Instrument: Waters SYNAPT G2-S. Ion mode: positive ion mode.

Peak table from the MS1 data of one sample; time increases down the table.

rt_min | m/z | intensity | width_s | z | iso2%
11.78 | 790.636 | 3.5e2 | 27 | - | -
11.78 | 834.747 | 3.3e2 | 33 | - | -
11.78 | 187.126 | 3.3e2 | 33 | - | -
11.78 | 645.467 | 3.2e2 | 8 | - | -
11.78 | 856.719 | 3.1e2 | 14 | - | -
11.79 | 654.601 | 6.9e2 | 7 | - | -
11.79 | 776.620 | 5.6e2 | 16 | - | -
11.79 | 864.668 | 3.9e2 | 30 | - | -
11.79 | 724.614 | 3.5e2 | 21 | - | -
11.79 | 695.593 | 3.5e2 | 6 | - | -
11.79 | 693.529 | 3.5e2 | 20 | - | -
11.79 | 353.032 | 3.1e2 | 15 | - | -
11.79 | 748.560 | 3.0e2 | 11 | - | -
11.79 | 826.613 | 2.9e2 | 11 | - | -
11.81 | 906.686 | 7.0e2 | 12 | - | -
11.81 | 950.713 | 5.2e2 | 16 | 1 | -
11.81 | 429.237 | 4.2e2 | 8 | - | -
11.81 | 594.368 | 4.1e2 | 77 | - | -
11.81 | 746.543 | 3.7e2 | 6 | - | -
11.81 | 892.668 | 2.9e2 | 17 | - | -
11.81 | 813.689 | 2.9e2 | 13 | - | -
11.81 | 673.502 | 2.8e2 | 8 | - | -
11.83 | 600.430 | 1.4e3 | 134 | - | -
11.83 | 271.060 | 6.1e2 | 29 | - | -
11.83 | 946.755 | 4.5e2 | 32 | - | -
11.83 | 923.759 | 3.5e2 | 9 | - | -
11.83 | 857.685 | 3.2e2 | 5 | - | -
11.83 | 640.585 | 2.8e2 | 12 | - | -
11.86 | 836.764 | 7.8e2 | 5 | 1 | -
11.86 | 821.629 | 5.9e2 | 21 | - | -
11.86 | 797.736 | 4.8e2 | 11 | - | -
11.86 | 923.740 | 4.4e2 | 11 | - | -
11.86 | 789.632 | 4.4e2 | 18 | - | -
11.86 | 869.689 | 4.4e2 | 7 | - | -
11.86 | 851.789 | 4.3e2 | 17 | - | -
11.86 | 881.756 | 4.3e2 | 30 | - | -
11.86 | 549.486 | 4.2e2 | 30 | - | -
11.86 | 563.503 | 3.0e2 | 25 | - | -
11.86 | 228.203 | 2.9e2 | 19 | - | -
11.87 | 489.289 | 5.7e2 | 9 | - | -
11.87 | 550.342 | 5.6e2 | 25 | - | -
11.87 | 462.292 | 5.4e2 | 24 | - | -
11.87 | 862.656 | 5.3e2 | 20 | - | -
11.87 | 841.671 | 4.9e2 | 12 | - | -
11.87 | 731.523 | 3.9e2 | 29 | - | -
11.87 | 776.526 | 3.5e2 | 18 | - | -
11.87 | 842.715 | 3.5e2 | 27 | - | -
11.87 | 393.296 | 3.5e2 | 40 | - | -
11.87 | 598.628 | 3.4e2 | 101 | - | -
11.87 | 354.285 | 3.4e2 | 10 | - | -
11.87 | 715.483 | 3.3e2 | 30 | - | -
11.87 | 816.602 | 3.2e2 | 6 | - | -
11.89 | 351.017 | 7.8e2 | 30 | - | -
11.89 | 175.133 | 3.6e2 | 16 | - | -
11.89 | 835.756 | 3.2e2 | 16 | - | -
11.89 | 414.984 | 2.9e2 | 31 | - | -
11.91 | 335.168 | 4.6e2 | 19 | - | -
11.91 | 908.692 | 3.6e2 | 16 | - | -
11.91 | 907.686 | 3.3e2 | 22 | - | -
11.91 | 195.123 | 2.8e2 | 22 | - | -
11.93 | 733.516 | 4.8e2 | 18 | - | -
11.93 | 838.789 | 4.2e2 | 30 | - | -
11.93 | 510.327 | 3.6e2 | 27 | - | -
11.93 | 871.745 | 3.4e2 | 20 | - | -
11.93 | 787.677 | 2.9e2 | 28 | - | -
11.94 | 862.669 | 5.9e2 | 10 | 1 | -
11.94 | 215.127 | 4.2e2 | 14 | - | -
11.94 | 810.761 | 4.2e2 | 23 | - | -
11.94 | 816.651 | 3.9e2 | 18 | - | -
11.94 | 686.554 | 3.9e2 | 16 | - | -
11.94 | 803.659 | 3.8e2 | 10 | - | -
11.94 | 309.278 | 3.5e2 | 6 | - | -
11.94 | 877.720 | 3.5e2 | 15 | - | -
11.94 | 907.700 | 3.4e2 | 17 | - | -
11.94 | 818.645 | 3.1e2 | 9 | - | -
11.94 | 416.993 | 3.0e2 | 23 | - | -
11.96 | 822.747 | 9.5e2 | 18 | - | -
11.96 | 848.769 | 6.4e2 | 11 | - | -
11.96 | 726.535 | 6.0e2 | 27 | - | -
11.96 | 820.615 | 4.9e2 | 38 | - | -
11.96 | 756.628 | 4.8e2 | 8 | 1 | -
11.96 | 714.585 | 4.1e2 | 19 | 1 | -
11.96 | 355.047 | 4.0e2 | 36 | - | -
11.96 | 761.566 | 3.9e2 | 12 | - | -
11.96 | 761.588 | 3.4e2 | 17 | - | -
11.96 | 379.194 | 3.4e2 | 90 | - | -
11.96 | 745.590 | 3.4e2 | 25 | - | -
11.96 | 482.404 | 3.1e2 | 22 | - | -
11.96 | 199.180 | 2.9e2 | 13 | - | -
11.98 | 782.568 | 1.1e3 | 14 | 1 | 23
11.98 | 818.631 | 6.4e2 | 21 | - | -
11.98 | 803.647 | 5.8e2 | 20 | - | -
11.98 | 738.574 | 5.5e2 | 42 | - | -
11.98 | 809.575 | 4.9e2 | 17 | - | -
11.98 | 833.235 | 4.6e2 | 14 | - | -
11.98 | 808.732 | 4.2e2 | 29 | - | -
11.98 | 717.560 | 4.0e2 | 38 | - | -
11.98 | 842.668 | 3.9e2 | 15 | - | -
11.98 | 860.715 | 3.9e2 | 10 | - | -
11.98 | 414.268 | 3.3e2 | 69 | - | -
